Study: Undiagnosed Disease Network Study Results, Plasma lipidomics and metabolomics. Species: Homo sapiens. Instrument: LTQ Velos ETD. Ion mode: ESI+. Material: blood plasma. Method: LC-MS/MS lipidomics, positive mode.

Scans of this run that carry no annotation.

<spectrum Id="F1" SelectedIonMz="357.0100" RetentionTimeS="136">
<mz_values>123.1090 169.0948 209.0620 227.1985 229.2019 239.1900 253.2032 257.1351 269.1946 283.1650 293.2456 295.1390 297.1105 299.2205 303.1473 311.0458 312.1095 313.1457 321.1090 338.1442 339.1626 340.2195</mz_values>
<intensity_values>58 60 59 66 64 59 73 96 194 94 72 138 266 66 57 533 89 93 196 97 1000 151</intensity_values>
</spectrum>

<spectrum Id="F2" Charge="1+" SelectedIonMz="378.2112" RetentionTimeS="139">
<mz_values>95.0519 97.1083 99.1221 101.0531 111.1238 113.1252 115.0912 125.1572 141.1513 157.0614 159.1248 171.1051 181.2302 203.1667 231.0647 248.1032 315.1852 333.2375 343.2594 359.3431 360.2593 361.1793</mz_values>
<intensity_values>147 267 369 100 172 194 259 124 172 260 121 105 77 77 92 199 198 91 363 125 783 1000</intensity_values>
</spectrum>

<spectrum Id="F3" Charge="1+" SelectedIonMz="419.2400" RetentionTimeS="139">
<mz_values>123.1461 275.2111 287.2298 291.2554 315.2095 319.0678 329.2918 331.2595 339.2978 356.3191 357.2902 359.2416 361.2655 363.2419 373.3703 374.2722 375.3217 377.2697 384.3199 400.2721 401.2746 402.2252</mz_values>
<intensity_values>45 64 47 44 45 42 43 54 50 67 45 171 110 40 137 71 58 77 100 83 1000 453</intensity_values>
</spectrum>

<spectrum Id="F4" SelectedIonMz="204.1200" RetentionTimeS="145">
<mz_values>60.0428 85.0436 144.1501 145.0110 147.1157 161.1658 175.1953 185.1795 186.2254 187.1330</mz_values>
<intensity_values>306 345 51 1000 17 25 25 32 17 46</intensity_values>
</spectrum>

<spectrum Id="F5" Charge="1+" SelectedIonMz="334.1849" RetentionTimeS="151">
<mz_values>97.1081 99.1092 101.1004 110.9745 113.1089 115.0434 123.1244 131.0585 141.1182 149.1159 159.1011 167.2078 169.1238 171.1443 183.0618 215.1310 274.2289 276.2614 299.2574 302.2034 316.2295 317.2107</mz_values>
<intensity_values>499 319 351 209 352 253 152 135 148 244 90 156 286 282 110 120 171 156 245 200 557 1000</intensity_values>
</spectrum>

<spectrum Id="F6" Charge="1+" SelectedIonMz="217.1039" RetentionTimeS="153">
<mz_values>63.0818 97.1355 101.1402 123.0469 133.1761 143.0390 147.1267 155.1344 157.1442 158.1469 159.1631 161.0417 171.1612 173.0689 185.0614 189.2090 199.2271</mz_values>
<intensity_values>59 164 218 23 200 60 377 515 280 50 246 100 548 979 39 673 1000</intensity_values>
</spectrum>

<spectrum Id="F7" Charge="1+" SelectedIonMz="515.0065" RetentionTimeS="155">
<mz_values>104.9919 186.9949 268.9175 268.9977</mz_values>
<intensity_values>322 1000 19 504</intensity_values>
</spectrum>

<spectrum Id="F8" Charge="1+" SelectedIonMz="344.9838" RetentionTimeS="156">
<mz_values>104.9918 180.9779 262.8992 262.9806 280.9074</mz_values>
<intensity_values>1000 120 13 690 11</intensity_values>
</spectrum>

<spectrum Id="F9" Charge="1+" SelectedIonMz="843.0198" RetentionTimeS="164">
<mz_values>433.0707 515.0086 596.9971 677.4501 679.0454 745.1502 761.0480 783.2855 814.0286</mz_values>
<intensity_values>18 224 74 26 1000 14 500 11 12</intensity_values>
</spectrum>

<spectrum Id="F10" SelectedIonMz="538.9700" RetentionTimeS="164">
<mz_values>292.9801 295.1819 309.2210 310.9896 339.1380 351.1649 353.1460 367.2135 373.9012 374.9595 375.7044 409.2117 425.2706 451.2174 455.3529 456.3794 456.9908 457.7135 465.3138 479.2556 481.1951 521.3107</mz_values>
<intensity_values>109 38 19 24 20 33 25 27 40 1000 22 75 44 38 21 88 899 25 29 72 24 35</intensity_values>
</spectrum>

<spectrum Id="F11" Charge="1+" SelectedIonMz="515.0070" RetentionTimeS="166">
<mz_values>104.9919 128.9533 186.9131 186.9950 268.9158 268.9977</mz_values>
<intensity_values>308 13 13 1000 42 485</intensity_values>
</spectrum>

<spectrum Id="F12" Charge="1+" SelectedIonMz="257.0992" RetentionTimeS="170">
<mz_values>97.0410 113.1051 139.1494 151.0452 155.1452 159.0881 167.1110 169.1930 173.0883 175.1266 188.9786 193.2013 197.0598 199.1083 211.1767 212.9875 215.0850 221.1331 225.1330 229.1688 238.9923 240.1673</mz_values>
<intensity_values>71 59 95 73 66 379 107 91 73 867 82 75 212 83 226 152 97 170 91 69 1000 169</intensity_values>
</spectrum>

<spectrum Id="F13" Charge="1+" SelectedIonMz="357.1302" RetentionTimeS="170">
<mz_values>123.0415 128.9532 137.0565 153.0310 180.0538 181.0619 181.0831 183.0625 197.0571 197.0776 199.0364 209.0778 221.0546 225.0519 227.0672 253.0830 269.0790 269.1346 275.0844 275.1199 329.0515 357.1287</mz_values>
<intensity_values>45 39 22 31 21 31 29 24 55 31 88 42 41 267 34 21 31 50 58 45 67 1000</intensity_values>
</spectrum>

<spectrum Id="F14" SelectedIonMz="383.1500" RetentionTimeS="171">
<mz_values>121.0618 123.0414 128.9531 137.0572 164.0801 165.0517 179.0673 180.0546 181.0833 193.0832 195.0985 197.0787 209.0778 237.1090 251.0857 251.1246 253.0859 267.1194 295.1511 301.1007 301.1747 309.1082</mz_values>
<intensity_values>385 1000 193 694 229 185 219 180 475 248 237 240 244 343 193 352 662 218 768 240 330 189</intensity_values>
</spectrum>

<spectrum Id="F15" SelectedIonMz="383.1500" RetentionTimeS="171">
<mz_values>123.0511 137.0614 139.0015 179.1245 181.0936 195.1166 209.1902 237.1346 251.1964 253.1206 267.1917 269.1381 281.1354 283.2439 295.1889 301.1282 309.1945 311.1288 323.1861 325.2230 364.3058 365.3031</mz_values>
<intensity_values>266 369 131 146 192 157 170 168 296 1000 176 209 172 138 597 390 353 151 428 199 128 637</intensity_values>
</spectrum>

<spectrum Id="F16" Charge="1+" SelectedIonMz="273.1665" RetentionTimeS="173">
<mz_values>104.9589 145.1145 147.0047 161.1640 169.1493 170.0288 173.1176 181.2317 191.2073 199.2465 201.0453 213.1281 215.1826 227.2069 229.2229 231.1590 237.2565 238.1156 241.2927 245.2591 255.1879 256.1241</mz_values>
<intensity_values>42 74 48 34 45 34 88 41 104 139 40 213 139 136 111 150 102 31 63 103 1000 372</intensity_values>
</spectrum>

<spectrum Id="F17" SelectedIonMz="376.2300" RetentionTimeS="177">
<mz_values>99.1035 101.1358 113.0682 115.1188 123.1573 125.1479 139.1541 141.1822 155.0442 157.0247 169.1654 171.1851 214.9426 246.2180 299.1862 313.2533 316.2719 330.2577 331.1621 341.1123 358.2994 359.2502</mz_values>
<intensity_values>374 38 106 72 78 59 44 66 37 538 77 73 43 83 45 59 49 46 51 403 242 1000</intensity_values>
</spectrum>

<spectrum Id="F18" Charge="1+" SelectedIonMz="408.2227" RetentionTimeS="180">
<mz_values>97.0681 99.1194 101.1190 109.1197 111.1156 113.0858 115.0611 123.1089 131.0922 157.0955 169.0793 171.1875 278.2387 319.2771 345.3424 347.3257 348.2467 372.3236 373.1971 389.3114 390.2816 391.2021</mz_values>
<intensity_values>219 180 168 127 160 287 261 146 137 197 163 150 124 145 154 155 205 178 162 581 1000 574</intensity_values>
</spectrum>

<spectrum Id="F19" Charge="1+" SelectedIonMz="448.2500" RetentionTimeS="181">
<mz_values>97.1162 99.1236 109.1475 111.1183 113.0086 115.0680 123.0686 125.0927 141.1609 155.1806 157.0647 169.0557 187.1488 301.2212 318.2068 371.1660 381.2649 385.2322 413.2358 429.2914 430.3212 431.2041</mz_values>
<intensity_values>140 166 114 96 139 139 175 93 136 83 177 205 105 85 452 161 95 177 324 173 300 1000</intensity_values>
</spectrum>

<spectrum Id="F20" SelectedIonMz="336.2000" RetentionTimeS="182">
<mz_values>85.1171 101.0945 111.1157 115.1484 123.1501 131.0635 141.1775 164.2004 169.1763 222.2446 248.2286 258.1838 260.1959 276.1897 277.2321 278.3079 290.3240 292.2652 300.3364 301.1906 318.1412 319.1572</mz_values>
<intensity_values>46 72 77 120 104 76 49 43 45 86 98 52 52 207 225 71 110 73 79 106 1000 401</intensity_values>
</spectrum>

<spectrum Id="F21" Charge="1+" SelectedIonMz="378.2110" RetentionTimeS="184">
<mz_values>95.1299 101.1360 111.1444 113.1493 123.1146 131.1440 137.1643 139.1681 141.1624 155.1828 157.1590 159.1983 248.2122 315.3083 318.3024 319.2731 320.2846 333.2492 343.2466 359.3489 360.2490 361.2508</mz_values>
<intensity_values>153 306 241 489 381 108 145 144 174 162 715 115 410 136 133 163 115 127 234 122 836 1000</intensity_values>
</spectrum>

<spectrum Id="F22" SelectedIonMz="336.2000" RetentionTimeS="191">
<mz_values>99.1099 101.1242 111.1221 113.1155 123.1065 137.1060 157.1140 164.1494 179.1508 218.1579 220.1176 222.2187 248.1287 274.2722 276.2728 277.1172 290.2736 294.3508 300.2445 301.2096 318.1822 319.2570</mz_values>
<intensity_values>122 149 72 63 193 53 88 72 52 69 63 114 109 53 193 468 60 79 68 77 1000 578</intensity_values>
</spectrum>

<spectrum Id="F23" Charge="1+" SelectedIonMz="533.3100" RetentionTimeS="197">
<mz_values>271.1177 327.1898 329.2760 343.1875 345.3143 387.3283 403.2798 419.3155 435.1741 445.2993 457.3838 459.3720 471.3599 473.3487 475.2879 487.3606 497.3067 498.3176 514.7980 515.4642 516.4219 524.8351</mz_values>
<intensity_values>151 134 134 365 184 130 620 148 156 271 144 129 149 574 311 147 204 431 302 1000 758 818</intensity_values>
</spectrum>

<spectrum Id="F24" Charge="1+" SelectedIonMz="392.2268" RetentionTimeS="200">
<mz_values>95.1286 97.0712 99.0243 101.0895 109.1272 111.0639 113.0240 115.0629 123.1632 137.1200 141.0943 157.1113 171.0874 262.1964 280.1493 329.1191 332.2253 346.2019 357.2115 373.3986 374.2842 375.1985</mz_values>
<intensity_values>76 211 269 90 85 186 263 127 107 84 127 235 131 158 79 222 89 95 295 253 778 1000</intensity_values>
</spectrum>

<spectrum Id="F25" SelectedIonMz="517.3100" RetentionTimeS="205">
<mz_values>255.1836 311.2235 325.2376 327.3099 385.3196 387.1466 397.2101 401.2566 403.2947 417.2463 419.1814 429.3201 441.3714 443.3341 457.3932 459.3000 471.4749 473.4184 481.4725 482.4154 499.2580 500.2602</mz_values>
<intensity_values>129 127 114 228 128 277 170 119 147 143 103 187 127 112 249 251 115 182 193 258 1000 759</intensity_values>
</spectrum>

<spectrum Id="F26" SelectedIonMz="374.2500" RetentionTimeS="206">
<mz_values>109.1484 111.1395 113.1510 115.1164 127.1346 141.1433 157.1252 169.1775 185.2330 213.1541 255.2035 283.1224 297.1458 299.1994 311.2596 321.2635 329.2204 338.2532 339.2316 355.2634 356.2938 357.2290</mz_values>
<intensity_values>43 38 32 24 26 33 23 74 24 32 25 34 114 29 63 29 106 37 193 25 161 1000</intensity_values>
</spectrum>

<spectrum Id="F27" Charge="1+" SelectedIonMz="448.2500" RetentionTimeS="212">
<mz_values>97.0886 99.1023 101.1266 109.0571 113.0319 115.0946 123.1380 139.0649 141.1703 157.0949 169.1125 171.1992 204.1029 318.2687 371.2777 381.2611 385.3304 397.2433 403.3347 413.1798 430.4075 431.2469</mz_values>
<intensity_values>144 190 73 119 141 113 144 76 111 163 297 73 99 416 130 79 110 70 90 365 408 1000</intensity_values>
</spectrum>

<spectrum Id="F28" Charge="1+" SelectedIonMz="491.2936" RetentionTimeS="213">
<mz_values>113.0649 115.1299 123.1320 137.1582 139.1309 141.0310 157.1015 171.1614 181.1988 318.2531 362.1112 417.3117 425.1798 429.2065 431.4236 432.2672 433.2664 456.3951 457.2485 473.4048 474.3604 475.2452</mz_values>
<intensity_values>180 93 257 93 94 145 153 100 93 100 468 97 95 116 131 349 100 109 425 334 1000 923</intensity_values>
</spectrum>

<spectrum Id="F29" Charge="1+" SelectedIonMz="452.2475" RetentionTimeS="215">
<mz_values>97.0506 99.1316 109.1378 111.0592 113.0452 123.0642 137.1145 139.1555 157.0223 322.2399 337.3137 363.3318 389.3726 390.2432 392.3125 407.3784 416.4043 417.3741 433.3384 434.3234 435.3627 443.9137</mz_values>
<intensity_values>205 373 99 136 296 203 123 103 106 103 97 125 151 114 242 134 133 116 557 1000 475 137</intensity_values>
</spectrum>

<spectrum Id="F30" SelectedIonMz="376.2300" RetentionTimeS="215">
<mz_values>99.0509 111.0946 113.0580 115.0955 127.1554 139.1710 141.0845 153.1602 157.0526 167.1601 169.1206 171.1863 215.1890 246.2362 299.2385 301.2163 313.3079 316.1856 331.3195 341.1805 357.4013 359.1950</mz_values>
<intensity_values>352 82 96 81 48 43 77 45 517 44 80 52 50 44 59 47 53 43 54 468 72 1000</intensity_values>
</spectrum>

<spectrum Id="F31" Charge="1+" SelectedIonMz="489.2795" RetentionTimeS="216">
<mz_values>122.9906 345.3160 357.1237 359.3314 377.1455 389.3249 401.3670 412.2336 413.2477 417.4961 425.3068 427.3719 429.1646 431.1764 443.4683 445.1297 453.1858 454.2794 470.3141 471.2692 472.2488 480.7470</mz_values>
<intensity_values>98 73 78 152 92 108 165 91 80 77 100 80 195 142 79 80 153 224 110 1000 743 665</intensity_values>
</spectrum>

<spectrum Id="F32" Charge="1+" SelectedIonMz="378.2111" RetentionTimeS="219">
<mz_values>85.0620 97.0861 99.0699 101.0752 109.1465 111.0998 115.0486 117.1159 123.1379 137.1788 141.1494 142.1803 155.1265 157.1497 248.2241 315.3881 318.0543 343.2282 359.4151 360.2411 361.1989 363.2101</mz_values>
<intensity_values>163 608 724 224 144 339 658 128 452 166 303 141 256 412 401 126 312 332 141 1000 950 114</intensity_values>
</spectrum>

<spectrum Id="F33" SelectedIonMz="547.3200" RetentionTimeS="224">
<mz_values>123.0343 277.1842 285.2654 329.1954 341.2217 343.2233 357.1799 417.2038 418.1920 447.2333 449.1398 459.1626 484.3368 485.4612 487.3567 489.3252 503.2421 511.2860 512.3066 528.4357 529.3605 530.3078</mz_values>
<intensity_values>51 51 53 61 54 71 53 334 101 50 73 132 54 70 107 99 61 63 159 92 1000 565</intensity_values>
</spectrum>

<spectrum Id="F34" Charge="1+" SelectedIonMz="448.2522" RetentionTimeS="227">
<mz_values>99.0335 109.0258 111.1174 113.0185 115.1016 123.1249 141.1507 155.1296 157.0361 169.0988 187.0498 318.1812 371.2031 385.3432 388.2514 392.0320 397.3217 403.3431 413.3094 429.3380 430.3308 431.2137</mz_values>
<intensity_values>111 112 92 122 168 219 120 72 162 227 113 363 130 74 94 146 75 82 242 217 377 1000</intensity_values>
</spectrum>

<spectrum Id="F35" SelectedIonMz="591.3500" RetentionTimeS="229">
<mz_values>277.2004 403.2047 433.4394 459.3530 461.2012 471.3253 477.3475 493.1413 503.2833 515.3035 517.3664 529.4650 530.8271 531.4852 533.2680 547.1510 555.3763 556.2925 559.3979 572.6385 573.3691 574.3621</mz_values>
<intensity_values>82 136 82 108 452 82 122 132 227 101 77 100 102 318 176 134 119 156 91 258 1000 612</intensity_values>
</spectrum>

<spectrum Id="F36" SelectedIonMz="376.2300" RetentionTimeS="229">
<mz_values>97.0321 99.0249 109.0548 111.0211 113.0747 115.1146 123.0904 125.1366 141.1439 157.0654 169.1874 171.1330 246.1898 299.1415 301.1919 313.2544 325.1595 331.2466 341.1517 357.2513 358.2500 359.1915</mz_values>
<intensity_values>148 397 65 87 113 96 77 64 60 503 128 71 48 95 59 90 62 75 424 80 284 1000</intensity_values>
</spectrum>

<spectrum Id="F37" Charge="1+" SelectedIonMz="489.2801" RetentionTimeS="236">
<mz_values>123.0874 181.0489 255.1635 299.2134 315.1978 357.1519 359.2495 383.1227 387.3063 391.2444 401.0578 415.2013 425.3120 426.3562 429.1735 431.2751 445.3241 453.3424 454.3328 471.3570 472.2637 480.7731</mz_values>
<intensity_values>46 49 52 56 73 59 87 50 55 66 175 76 74 52 257 72 132 175 176 1000 384 567</intensity_values>
</spectrum>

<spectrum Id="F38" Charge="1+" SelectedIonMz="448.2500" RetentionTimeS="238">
<mz_values>97.0430 99.0883 109.0715 111.1296 113.1064 115.1256 123.0784 125.0921 141.0760 157.1471 169.0473 204.1703 318.2137 371.3188 392.1497 403.2495 411.4007 412.4769 413.2946 429.3694 430.4955 431.2729</mz_values>
<intensity_values>100 153 149 97 167 177 146 102 149 158 331 102 394 132 212 118 106 143 334 295 715 1000</intensity_values>
</spectrum>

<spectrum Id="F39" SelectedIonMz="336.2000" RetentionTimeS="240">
<mz_values>99.1229 114.1400 122.1242 123.1484 157.1226 178.0361 222.1954 240.1793 248.2935 269.2012 273.2153 274.2518 276.3068 278.2441 285.2751 290.2950 293.1341 294.2101 300.3143 301.2968 318.2585 319.1588</mz_values>
<intensity_values>125 49 54 78 102 50 89 48 100 57 128 52 166 154 54 160 52 85 178 148 1000 424</intensity_values>
</spectrum>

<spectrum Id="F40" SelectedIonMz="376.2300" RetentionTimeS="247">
<mz_values>97.0915 99.0502 111.0842 113.1314 115.1200 123.1031 125.1496 133.1229 137.1595 141.0686 157.0653 169.1462 171.1270 246.1889 299.1393 316.0819 325.2855 331.2031 340.3845 341.2700 357.6889 359.2148</mz_values>
<intensity_values>141 388 92 99 47 83 45 202 43 52 548 61 41 44 53 51 40 47 53 388 69 1000</intensity_values>
</spectrum>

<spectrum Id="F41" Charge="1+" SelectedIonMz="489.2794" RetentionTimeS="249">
<mz_values>123.1500 211.2037 245.2473 246.2968 255.0619 299.2245 357.1205 359.3369 401.1792 412.2930 415.3660 426.2043 429.3319 431.3177 443.4092 445.2522 453.4283 454.3680 457.3447 471.2135 472.3379 480.8705</mz_values>
<intensity_values>53 59 341 99 56 46 55 120 86 56 97 77 194 81 71 141 127 136 57 1000 542 289</intensity_values>
</spectrum>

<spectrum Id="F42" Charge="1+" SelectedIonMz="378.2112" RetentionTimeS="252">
<mz_values>97.1273 99.1378 101.1297 113.1410 115.0472 123.0788 125.1129 127.1707 141.1393 142.1405 155.1093 159.1248 165.1372 231.1919 248.1436 302.2166 318.2968 319.2932 343.3167 346.3443 360.4242 361.2438</mz_values>
<intensity_values>691 1000 438 668 629 627 157 132 562 321 210 161 136 230 641 111 153 186 197 112 948 845</intensity_values>
</spectrum>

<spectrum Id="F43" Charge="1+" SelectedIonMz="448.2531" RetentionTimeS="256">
<mz_values>99.1275 109.1345 111.1062 113.0689 115.0319 139.1734 141.0798 157.0453 169.0526 171.1958 242.8614 301.1681 318.1454 371.1964 385.2274 388.3008 391.2006 392.1413 413.2703 429.4212 430.3420 431.2241</mz_values>
<intensity_values>104 88 95 94 135 54 101 106 218 53 59 80 281 88 70 66 120 1000 225 192 284 736</intensity_values>
</spectrum>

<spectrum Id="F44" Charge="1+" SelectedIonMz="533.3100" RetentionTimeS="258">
<mz_values>123.1189 255.0316 291.3427 329.3541 343.1628 345.3705 403.3672 433.3698 445.2990 459.4207 471.4430 473.3411 475.3864 487.3794 489.4307 497.3786 498.3688 514.7842 515.4267 516.3406 521.9731 524.8600</mz_values>
<intensity_values>76 141 75 91 99 72 382 83 193 75 149 286 220 148 89 191 246 144 1000 481 145 548</intensity_values>
</spectrum>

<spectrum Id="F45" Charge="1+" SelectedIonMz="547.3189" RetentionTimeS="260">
<mz_values>277.2192 281.1814 343.2469 374.2538 417.2620 418.2600 447.1918 449.2020 459.3154 471.3614 473.3387 487.3207 489.4013 501.2922 502.5383 503.3450 511.1491 512.1862 528.5866 529.3776 530.3125 538.6279</mz_values>
<intensity_values>50 57 67 56 430 68 47 64 98 49 60 151 74 74 46 91 121 176 205 1000 580 76</intensity_values>
</spectrum>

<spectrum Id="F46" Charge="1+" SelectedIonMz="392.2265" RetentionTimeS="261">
<mz_values>95.1291 99.0402 101.1242 109.1462 111.0823 113.0330 115.0843 123.1206 127.1068 141.1273 157.0794 262.2338 329.2369 332.3332 341.2604 346.2926 356.4021 357.1649 373.2596 374.3510 375.2092 392.2223</mz_values>
<intensity_values>78 322 120 94 101 265 168 96 117 80 305 129 121 156 103 80 116 392 237 1000 869 317</intensity_values>
</spectrum>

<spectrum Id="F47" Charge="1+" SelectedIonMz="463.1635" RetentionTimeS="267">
<mz_values>147.1165 177.0306 239.0471 275.0073 351.0385 407.1007 463.1621</mz_values>
<intensity_values>30 23 16 251 302 1000 238</intensity_values>
</spectrum>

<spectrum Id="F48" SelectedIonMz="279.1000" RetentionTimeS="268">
<mz_values>123.1149 135.1017 137.1002 139.0829 151.1924 153.1397 177.1582 179.2003 191.1591 193.2279 195.2162 203.1852 205.2335 219.2068 221.2113 223.2157 233.2718 237.2470 243.2122 260.1791 261.2204 262.2877</mz_values>
<intensity_values>88 46 55 41 74 41 36 38 67 31 41 34 64 115 119 33 105 64 263 36 1000 39</intensity_values>
</spectrum>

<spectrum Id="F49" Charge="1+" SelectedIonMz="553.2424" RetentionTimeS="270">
<mz_values>251.1385 267.1145 293.1864 309.1787 325.1589 339.1429 365.2065 367.2857 393.1734 421.2717 423.2130 439.3234 465.1953 479.2840 493.2636 495.2108 507.3568 517.3344 534.4376 535.3455 536.3262 544.1376</mz_values>
<intensity_values>25 31 28 51 31 27 45 47 26 29 112 27 45 32 90 1000 32 28 57 141 35 38</intensity_values>
</spectrum>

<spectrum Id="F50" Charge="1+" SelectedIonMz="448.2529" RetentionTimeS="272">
<mz_values>97.0955 99.0386 101.1254 109.1334 111.1284 113.0625 115.0688 123.1201 141.0930 157.0638 169.0812 187.1195 204.2122 318.1649 355.8410 371.2339 403.2249 412.3919 413.3413 429.4257 430.4658 431.2585</mz_values>
<intensity_values>191 168 103 153 151 178 189 184 203 173 369 124 104 455 132 131 141 143 418 346 730 1000</intensity_values>
</spectrum>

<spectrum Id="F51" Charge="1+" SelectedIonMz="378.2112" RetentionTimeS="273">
<mz_values>95.1285 99.0445 101.0449 109.0907 111.1194 113.0946 115.0480 123.1474 139.0920 141.0919 155.1621 157.0490 159.1875 248.2375 290.2623 318.2536 319.1631 320.2114 342.3081 343.3095 360.1569 361.2534</mz_values>
<intensity_values>327 537 169 219 434 432 797 261 159 561 148 688 179 416 211 205 162 110 181 261 1000 919</intensity_values>
</spectrum>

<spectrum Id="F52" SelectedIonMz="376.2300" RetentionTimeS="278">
<mz_values>97.0704 99.0230 111.0145 113.0431 115.0800 123.1017 125.0967 127.1346 141.0655 157.0235 169.0928 171.1391 181.0871 246.2572 299.1849 301.0580 316.2482 331.1154 341.0548 357.3301 358.2678 359.1501</mz_values>
<intensity_values>129 456 101 109 89 109 83 64 75 644 110 61 82 58 60 61 58 68 453 68 261 1000</intensity_values>
</spectrum>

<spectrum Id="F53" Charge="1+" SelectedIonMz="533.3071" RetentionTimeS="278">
<mz_values>97.0645 99.9540 101.0587 109.1011 113.0597 135.0898 140.8385 195.0988 229.7570 233.1120 255.1179 261.1320 267.8902 515.4532 533.3112</mz_values>
<intensity_values>422 181 302 261 407 197 204 217 189 176 237 160 183 173 1000</intensity_values>
</spectrum>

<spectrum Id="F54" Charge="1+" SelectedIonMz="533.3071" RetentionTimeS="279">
<mz_values>255.0502 271.1760 343.2180 359.2207 385.2907 403.2273 413.2701 415.2903 433.3668 435.1774 445.3059 457.2873 473.2311 475.3766 487.3698 489.2657 497.4507 498.2860 514.3759 515.3439 516.3524 524.8289</mz_values>
<intensity_values>67 64 73 80 69 189 63 64 67 61 184 61 301 219 112 79 215 161 78 1000 439 401</intensity_values>
</spectrum>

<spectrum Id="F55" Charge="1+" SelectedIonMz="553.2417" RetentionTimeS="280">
<mz_values>251.1697 265.1214 267.2527 281.0833 309.2804 325.2371 351.3569 379.2860 423.2972 439.2895 449.3222 463.4814 465.3447 477.4634 492.7057 493.3471 494.3834 495.2828 507.4251 534.3680 535.3571 536.4890</mz_values>
<intensity_values>34 35 30 34 73 34 31 37 100 37 30 61 69 34 42 113 34 1000 31 69 209 38</intensity_values>
</spectrum>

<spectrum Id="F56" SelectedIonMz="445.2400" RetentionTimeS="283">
<mz_values>255.1370 271.1313 311.3125 313.2301 315.2250 341.2174 357.3505 363.1766 381.1865 382.2287 385.0376 387.1511 391.2977 399.2347 409.3478 410.3352 417.4167 426.2984 427.3328 428.2911 429.1155 436.8178</mz_values>
<intensity_values>99 51 58 59 70 53 68 48 51 57 184 118 60 189 284 102 49 144 1000 380 331 217</intensity_values>
</spectrum>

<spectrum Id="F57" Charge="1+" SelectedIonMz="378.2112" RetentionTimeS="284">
<mz_values>99.0782 101.0694 109.1219 111.0834 112.9934 115.0854 123.1418 125.0143 137.0748 139.1068 141.1592 142.1122 155.1275 157.0798 191.0126 248.1508 289.2562 318.1948 343.2722 359.2640 360.2327 361.2385</mz_values>
<intensity_values>824 482 136 332 700 600 375 184 178 227 361 157 164 592 130 673 136 316 417 179 915 1000</intensity_values>
</spectrum>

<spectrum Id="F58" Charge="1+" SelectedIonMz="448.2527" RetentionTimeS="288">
<mz_values>97.0911 99.0681 109.0430 113.1393 115.0386 123.0783 141.1238 157.0943 168.9909 204.0927 318.2394 355.7200 381.3212 385.3576 391.1425 403.2839 411.4062 412.4803 413.2137 429.3597 430.3706 431.2404</mz_values>
<intensity_values>136 203 120 135 195 202 112 169 271 146 418 142 134 112 178 161 127 136 359 596 719 1000</intensity_values>
</spectrum>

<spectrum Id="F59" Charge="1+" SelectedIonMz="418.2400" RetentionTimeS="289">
<mz_values>97.1263 99.0514 109.1183 111.1347 113.0927 123.0830 125.1053 127.1388 139.1115 157.1500 169.1719 171.2089 330.2630 341.2729 355.1932 358.2136 367.3531 373.3000 383.2187 399.4186 400.3524 401.2311</mz_values>
<intensity_values>65 123 40 44 99 81 55 37 50 72 89 43 36 128 79 99 36 83 283 93 298 1000</intensity_values>
</spectrum>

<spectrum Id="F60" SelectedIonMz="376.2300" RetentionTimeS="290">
<mz_values>97.0872 99.0533 101.0824 109.1461 111.0462 113.0636 115.1467 123.1575 125.0914 141.1332 157.0612 169.1708 246.2200 299.1535 313.2408 316.1342 331.2533 340.4153 341.2192 357.2521 358.4273 359.2179</mz_values>
<intensity_values>140 440 54 63 71 148 87 113 47 70 721 124 60 97 77 71 74 82 433 69 407 1000</intensity_values>
</spectrum>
